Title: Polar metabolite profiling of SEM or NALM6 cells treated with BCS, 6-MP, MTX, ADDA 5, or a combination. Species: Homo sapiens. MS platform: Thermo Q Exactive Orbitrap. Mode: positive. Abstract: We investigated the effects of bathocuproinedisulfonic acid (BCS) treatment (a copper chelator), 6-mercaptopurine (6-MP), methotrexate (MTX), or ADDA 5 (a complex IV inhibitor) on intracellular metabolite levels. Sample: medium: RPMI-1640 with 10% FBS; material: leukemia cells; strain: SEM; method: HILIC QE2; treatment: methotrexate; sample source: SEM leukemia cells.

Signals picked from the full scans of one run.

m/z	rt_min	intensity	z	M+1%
171.040	7.83	4.6e5	-	-
148.097	7.83	2.9e5	-	-
426.124	7.83	2.1e5	-	-
257.027	7.83	2.0e5	-	-
198.076	7.83	1.9e5	-	-
304.066	7.86	1.4e6	1	12
112.087	7.86	1.3e6	-	-
289.055	7.86	1.2e6	1	10
260.076	7.86	1.2e6	1	13
262.092	7.86	9.3e5	1	13
296.097	7.86	9.2e5	-	-
225.072	7.86	8.8e5	-	-
290.087	7.86	8.5e5	-	-
258.061	7.86	6.8e5	-	-
201.087	7.86	6.6e5	-	-
101.071	7.86	6.6e5	-	-
445.978	7.86	6.5e5	-	-
173.092	7.86	6.3e5	-	-
261.060	7.86	6.1e5	-	-
169.109	7.86	5.7e5	-	-
126.055	7.86	5.4e5	-	-
97.076	7.86	5.4e5	-	-
136.062	7.86	5.4e5	-	-
113.071	7.86	5.2e5	-	-
154.098	7.86	5.1e5	-	-
155.082	7.86	4.9e5	-	-
170.093	7.86	4.7e5	-	-
110.071	7.86	4.5e5	-	-
286.055	7.86	4.1e5	-	-
337.031	7.86	4.0e5	-	-
143.082	7.86	4.0e5	-	-
111.055	7.86	4.0e5	-	-
329.048	7.86	3.9e5	-	-
152.082	7.86	3.5e5	-	-
184.108	7.86	3.5e5	-	-
196.061	7.86	3.4e5	-	-
127.087	7.86	3.3e5	-	-
131.082	7.86	3.3e5	-	-
194.104	7.86	3.2e5	-	-
193.109	7.86	3.2e5	-	-
291.118	7.86	3.0e5	-	-
299.087	7.86	3.0e5	-	-
141.077	7.86	2.8e5	-	-
253.104	7.86	2.8e5	-	-
208.119	7.86	2.8e5	-	-
319.020	7.86	2.5e5	-	-
110.024	7.86	2.5e5	-	-
89.071	7.86	2.5e5	-	-
182.092	7.86	2.3e5	-	-
233.113	7.86	2.3e5	-	-
129.102	7.86	2.2e5	-	-
231.061	7.86	2.2e5	-	-
158.093	7.86	2.0e5	-	-
200.103	7.86	1.9e5	-	-
165.066	7.86	1.8e5	-	-
132.102	7.86	1.8e5	-	-
331.113	7.86	1.8e5	-	-
276.108	7.86	1.7e5	-	-
117.102	7.86	1.7e5	-	-
127.061	7.86	1.7e5	-	-
663.453	7.86	1.6e5	-	-
380.167	7.86	1.6e5	-	-
302.136	7.86	1.6e5	-	-
160.133	7.86	1.5e5	-	-
195.123	7.86	1.5e5	-	-
186.040	7.86	1.4e5	-	-
156.991	7.86	1.4e5	-	-
244.093	7.86	1.4e5	-	-
161.096	7.86	1.3e5	-	-
117.018	7.86	1.3e5	-	-
421.335	7.86	1.3e5	-	-
420.318	7.86	1.2e5	-	-
126.066	7.88	6.6e5	-	-
125.071	7.88	5.8e5	-	-
156.077	7.88	5.1e5	-	-
155.093	7.88	5.0e5	-	-
79.021	7.88	4.4e5	-	-
168.011	7.88	4.2e5	-	-
136.039	7.88	3.6e5	-	-
123.067	7.88	3.4e5	-	-
137.071	7.88	3.3e5	-	-
128.082	7.88	3.2e5	-	-
165.077	7.88	3.2e5	-	-
197.104	7.88	3.1e5	-	-
142.061	7.88	3.1e5	-	-
195.088	7.88	2.9e5	-	-
129.066	7.88	2.3e5	-	-
164.082	7.88	1.8e5	-	-
169.072	7.88	1.7e5	-	-
273.108	7.88	1.7e5	-	-
215.103	7.88	1.5e5	-	-
164.055	7.90	1.1e6	-	-
89.035	7.90	9.3e5	-	-
223.101	7.90	1.4e5	-	-
292.066	7.90	1.4e5	-	-
415.156	7.90	1.4e5	-	-
178.159	7.90	1.4e5	-	-
172.116	7.90	1.3e5	-	-
172.024	7.90	1.2e5	-	-
230.113	7.93	1.4e6	1	10
